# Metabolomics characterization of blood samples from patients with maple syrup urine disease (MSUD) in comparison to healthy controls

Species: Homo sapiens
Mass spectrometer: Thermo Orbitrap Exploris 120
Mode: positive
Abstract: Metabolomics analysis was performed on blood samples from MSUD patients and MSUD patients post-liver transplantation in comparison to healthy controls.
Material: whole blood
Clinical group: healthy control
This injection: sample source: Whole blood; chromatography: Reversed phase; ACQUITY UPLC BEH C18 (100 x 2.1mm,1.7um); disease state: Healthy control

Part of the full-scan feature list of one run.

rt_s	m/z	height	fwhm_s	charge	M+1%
212	90.977	1.9e6	3	-	-
213	226.951	3.4e6	5	-	-
213	90.977	2.0e6	2	-	-
213	74.096	8.8e6	3	-	-
214	81.045	3.2e6	6	-	-
215	80.050	2.2e6	2	-	-
215	90.977	1.9e6	2	-	-
216	226.951	4.0e6	3	-	-
217	524.371	3.2e7	1	1	28
217	758.570	2.1e7	1	1	48
217	703.575	1.4e7	1	1	43
217	760.586	1.3e7	2	1	45
217	808.569	1.2e7	1	1	41
217	80.050	1.1e7	2	1	4
217	782.569	8.5e6	2	1	52
217	786.601	7.0e6	2	1	50
217	790.560	6.9e6	1	1	50
217	546.353	6.6e6	1	1	30
217	830.552	5.6e6	1	1	47
217	701.560	5.2e6	1	1	41
217	675.544	4.5e6	1	1	40
217	784.586	4.3e6	1	1	47
217	482.324	4.2e6	1	1	23
217	774.565	3.0e6	1	1	47
217	812.542	2.8e6	2	1	48
217	466.329	2.8e6	1	1	25
217	482.361	2.6e6	1	1	25
217	810.601	2.6e6	2	1	50
217	776.581	2.5e6	1	1	46
217	476.275	2.1e6	1	1	21
217	725.557	2.1e6	1	1	38
217	834.586	2.0e6	1	1	48
217	689.560	1.8e6	1	1	35
217	756.554	1.6e6	2	1	40
218	496.340	2.4e7	1	1	27
218	454.293	1.1e7	1	1	22
218	480.309	8.8e6	1	1	23
218	518.322	6.0e6	1	1	24
218	780.552	4.4e6	2	1	46
218	522.356	3.8e6	1	1	28
218	438.298	2.3e6	1	1	21
218	202.078	2.0e6	23	-	-
218	502.292	2.0e6	1	1	32
218	806.570	1.6e6	2	1	44
218	145.170	4.1e6	1	1	8
218	526.314	3.3e6	1	1	23
218	520.340	1.6e6	1	1	30
218	110.020	7.8e6	1	-	-
218	98.512	4.5e6	1	-	-
218	223.988	2.2e6	4	-	-
218	117.139	1.7e6	1	-	-
219	110.020	2.8e7	2	1	1
219	73.532	2.2e6	2	-	-
219	94.546	1.6e6	1	-	-
219	95.044	1.6e6	2	-	-
219	111.020	9.0e7	1	1	0
219	99.512	1.9e7	2	-	-
219	98.512	1.7e7	2	1	1
219	184.986	1.5e7	2	1	5
219	131.534	1.1e7	2	-	-
219	89.507	1.1e7	2	-	-
219	90.507	9.6e6	2	-	-
219	182.985	8.1e6	2	1	5
219	111.522	8.0e6	2	-	-
219	82.537	7.9e6	2	-	-
219	91.505	3.5e6	2	-	-
219	113.964	3.2e6	3	-	-
219	141.959	3.1e6	2	-	-
219	110.522	2.8e6	3	-	-
219	151.035	2.2e6	2	1	11
219	165.991	1.9e6	2	-	-
219	140.996	1.7e6	2	-	-
219	112.518	1.6e6	2	-	-
219	109.023	1.6e6	3	-	-
219	102.034	4.4e7	2	-	-
219	110.020	2.9e7	2	1	1
219	139.988	7.0e6	2	1	4
219	167.013	7.0e6	2	1	6
219	154.990	6.3e6	3	-	-
219	125.986	5.7e6	2	-	-
219	207.018	5.5e6	2	1	7
219	132.531	4.4e6	2	-	-
219	102.536	3.7e6	2	-	-
219	112.520	3.4e6	2	-	-
219	156.991	2.6e6	2	-	-
219	115.964	1.8e6	3	-	-
220	111.020	8.8e7	2	1	0
220	112.018	3.5e7	2	1	0
220	90.526	2.1e7	2	-	-
220	81.521	1.2e7	2	-	-
220	122.547	6.6e6	2	-	-
220	109.522	3.9e6	3	-	-
220	99.531	2.4e6	3	-	-
220	143.997	1.8e6	2	-	-
220	98.014	2.8e6	3	-	-
221	111.021	2.6e7	1	-	-
221	112.018	1.0e7	1	-	-
221	98.512	8.4e6	3	-	-
222	111.020	2.3e7	2	-	-
222	110.020	1.4e7	2	-	-
222	90.526	9.3e6	4	-	-
224	111.020	1.3e7	1	-	-
224	110.020	7.6e6	2	-	-
224	89.507	2.9e6	10	-	-
224	102.034	1.1e7	4	-	-
225	98.512	5.5e6	2	-	-
225	90.526	5.7e6	2	-	-
226	111.021	9.6e6	1	-	-
226	102.034	8.4e6	1	-	-
228	346.009	4.1e6	24	-	-
229	111.519	2.1e6	15	-	-
230	110.020	5.4e6	5	-	-
231	111.020	8.5e6	4	-	-
231	102.034	6.0e6	1	-	-
231	112.019	2.7e6	1	-	-
232	90.526	5.3e6	5	-	-
233	111.020	5.6e6	5	-	-
234	102.034	5.0e6	2	-	-
235	98.512	3.2e6	1	-	-
235	90.526	5.0e6	4	-	-
236	98.512	3.0e6	2	-	-
237	110.020	2.5e6	10	-	-
237	102.034	4.4e6	4	-	-
238	98.512	3.0e6	4	-	-
238	81.521	1.8e6	2	-	-
240	98.512	2.5e6	5	-	-
241	81.521	1.7e6	3	-	-
242	90.526	4.7e6	2	-	-
243	90.526	5.0e6	2	-	-
243	81.521	1.6e6	1	-	-
244	90.526	4.8e6	1	-	-
244	111.020	2.3e6	2	-	-
245	98.512	2.1e6	3	-	-
246	90.526	5.0e6	2	-	-
246	102.034	2.7e6	3	-	-
247	90.526	4.9e6	2	-	-
247	98.512	2.0e6	2	-	-
247	111.020	1.9e6	2	-	-
248	102.034	2.4e6	3	-	-
248	90.526	4.9e6	1	-	-
248	99.512	1.6e6	2	-	-
249	90.526	4.9e6	1	-	-
249	90.526	4.7e6	1	-	-
250	102.034	2.1e6	2	-	-
250	98.512	1.9e6	7	-	-
251	90.526	4.9e6	2	-	-
251	99.512	1.7e6	2	-	-
255	99.512	1.7e6	3	-	-
256	90.526	4.3e6	2	-	-
257	90.526	4.7e6	3	-	-
257	98.512	1.7e6	3	-	-
259	90.526	4.5e6	1	-	-
259	98.512	1.6e6	2	-	-
260	99.512	1.8e6	1	-	-
260	90.526	4.5e6	4	-	-
264	90.526	4.4e6	4	-	-
266	90.526	4.4e6	6	-	-
267	99.512	1.8e6	3	-	-
269	99.512	1.9e6	4	-	-
270	99.512	1.8e6	1	-	-
271	90.526	4.0e6	1	-	-
273	90.526	4.2e6	2	-	-
274	90.526	4.0e6	2	-	-
275	79.018	1.7e6	3	-	-
275	99.512	1.8e6	5	-	-
278	90.526	3.9e6	2	-	-
279	99.512	1.9e6	2	-	-
281	79.018	1.6e6	2	-	-
281	90.526	4.0e6	4	-	-
282	79.018	1.8e6	2	-	-
282	99.512	1.8e6	2	-	-
282	90.526	3.7e6	1	-	-
283	79.018	1.8e6	2	-	-
284	99.512	1.8e6	3	-	-
284	79.018	1.7e6	1	-	-
284	90.526	3.7e6	2	-	-
288	90.526	3.6e6	5	-	-
289	99.512	1.6e6	2	-	-
290	79.018	2.0e6	7	-	-
293	90.526	3.5e6	2	-	-
296	90.526	3.5e6	3	-	-
